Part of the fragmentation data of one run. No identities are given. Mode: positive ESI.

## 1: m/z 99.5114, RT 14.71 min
strong (>30%): 88.0028 97.0087
medium (5-30%): 74.9341 78.9980 86.9870 87.0020 88.9998 91.0098 96.0080 98.0068

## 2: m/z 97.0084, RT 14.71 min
strong (>30%): 85.0060 87.0021
medium (5-30%): 86.0050

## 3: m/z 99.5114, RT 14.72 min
strong (>30%): 96.0083 97.0087
medium (5-30%): 78.9965 87.0031 88.0023 98.0056
weak (<5%): 79.0118 83.9972 90.9465 97.0939

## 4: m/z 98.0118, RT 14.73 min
strong (>30%): 87.0013 88.0033 96.0088
medium (5-30%): 78.9961 89.9486 90.9475 92.9465

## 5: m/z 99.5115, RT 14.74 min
strong (>30%): 87.0027 88.0023 88.0222 96.0097 97.0093
medium (5-30%): 77.9958 78.9971 87.9865 89.0016 98.0065

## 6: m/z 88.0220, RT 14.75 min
strong (>30%): 85.0053

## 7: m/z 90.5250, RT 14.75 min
strong (>30%): 87.0031 88.0035 88.0225
medium (5-30%): 77.9969 79.0163 88.9994
weak (<5%): 77.0137 78.9974

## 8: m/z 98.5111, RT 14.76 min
strong (>30%): 87.0034 96.0078
medium (5-30%): 79.0168 82.0104 88.0009 95.0099 97.0089
weak (<5%): 77.9963 83.0328 89.0020

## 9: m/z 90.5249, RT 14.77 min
strong (>30%): 87.0027
medium (5-30%): 77.9992 79.0149 87.0895 88.0039 88.0226
weak (<5%): 78.9972 89.0005

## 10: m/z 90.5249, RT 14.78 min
strong (>30%): 87.0032
medium (5-30%): 77.9986 79.0174 83.9914 85.0092 88.0032 88.0218
weak (<5%): 77.0155 86.9288

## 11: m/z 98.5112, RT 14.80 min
strong (>30%): 77.9975 87.0027 96.0072
medium (5-30%): 78.0595 79.9956 86.9847 88.0043 91.0266 96.9881 97.0082

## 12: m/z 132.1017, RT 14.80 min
strong (>30%): 86.0951 132.1003
medium (5-30%): 113.9622
weak (<5%): 89.0015 90.0007 92.9485 99.0258 107.9546 109.0224 120.0180

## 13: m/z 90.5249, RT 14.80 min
strong (>30%): 87.0034 88.0203
medium (5-30%): 77.9975 79.0174 88.0028
weak (<5%): 76.9291 83.0130 83.9955 89.0135

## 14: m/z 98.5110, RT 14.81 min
strong (>30%): 87.0029 96.0070 97.0095
medium (5-30%): 77.9962 86.0077 88.0047 88.0252 90.9450 91.0266 96.1166

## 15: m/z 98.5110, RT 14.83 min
strong (>30%): 87.0030 96.0074
medium (5-30%): 77.9976 90.9467 95.0106 97.0072
weak (<5%): 78.9983 87.1102 88.0229 93.9832

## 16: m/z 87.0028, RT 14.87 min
strong (>30%): 75.0072 82.9807 84.0144 85.0055 87.0022

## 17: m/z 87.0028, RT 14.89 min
strong (>30%): 84.0139 87.0020
medium (5-30%): 76.9983 82.9790

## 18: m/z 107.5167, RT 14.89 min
strong (>30%): 84.0138 86.0057 93.0183
medium (5-30%): 82.9817 94.0209 95.0113 96.0101 97.9571 102.0238 104.9753

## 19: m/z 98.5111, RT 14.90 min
strong (>30%): 87.0033 96.0081
medium (5-30%): 77.9967 86.0041 97.0097
weak (<5%): 76.9982 88.9515 90.9476 91.0607 95.0097

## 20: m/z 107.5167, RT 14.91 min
strong (>30%): 84.0129 86.0062 93.0195 95.0110
medium (5-30%): 75.0113 76.9991 86.0589 87.0031 96.0075 105.0193

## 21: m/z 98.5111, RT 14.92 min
strong (>30%): 87.0027 96.0084
medium (5-30%): 77.9994 90.9460
weak (<5%): 86.0039 87.0912 95.0078 95.9867 97.0085

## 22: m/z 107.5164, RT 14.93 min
strong (>30%): 84.0137 86.0053 93.0183 95.0109
medium (5-30%): 75.0062 77.0007 82.0124 87.0032 97.9520 99.0135

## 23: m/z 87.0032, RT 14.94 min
strong (>30%): 87.0032
medium (5-30%): 77.9975
weak (<5%): 79.9756 81.9388 82.9945 84.9590

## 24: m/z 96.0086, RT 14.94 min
strong (>30%): 87.0033 96.0082
medium (5-30%): 77.9973 86.0050 90.9455
weak (<5%): 77.0006 82.9969 88.9506 88.9993

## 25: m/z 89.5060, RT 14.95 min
strong (>30%): 87.0032
medium (5-30%): 86.0061
weak (<5%): 77.9970 79.0066 81.9329 82.9947 88.0021

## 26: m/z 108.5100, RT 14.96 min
strong (>30%): 87.0029 96.0087
medium (5-30%): 77.9977 86.0046 97.0086 99.9468
weak (<5%): 90.9461 93.0191 95.0104 106.0145

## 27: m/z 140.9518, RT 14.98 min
strong (>30%): 97.9675 98.9746 113.9625 131.9756
medium (5-30%): 95.9718 112.0304 115.9739 116.9848 126.9720 129.9804

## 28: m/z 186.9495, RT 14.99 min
strong (>30%): 98.9737 113.9635 116.9706 117.9773 118.9398 119.9774 131.9734 159.9692 163.9391 181.9562

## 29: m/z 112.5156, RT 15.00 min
strong (>30%): 87.0029 88.0034 90.9473 97.0084 100.9428 106.0139
medium (5-30%): 89.0020 99.9471 107.0111 108.9576

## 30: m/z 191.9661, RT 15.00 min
strong (>30%): 164.9853
medium (5-30%): 116.9637 121.9633 148.9883 150.9346 150.9705 162.9856 165.9889 170.9761 178.9699

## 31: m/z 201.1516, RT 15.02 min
strong (>30%): 114.9704 116.9729 118.9419 136.9520 158.9631 195.9673
medium (5-30%): 135.9454 153.9586 159.9713 176.9788

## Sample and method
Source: Mus musculus
Mass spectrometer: maXis
Sample: treatment: high-fat diet; strain: C57Bl/6; health: obese no IgA; time: 11 months; antibiotics: none; genotype: Iga knockout; extract: ethanol-water (9:1); method: reverse phase C18, ESI positive, maXis Impact HD; material: feces
Data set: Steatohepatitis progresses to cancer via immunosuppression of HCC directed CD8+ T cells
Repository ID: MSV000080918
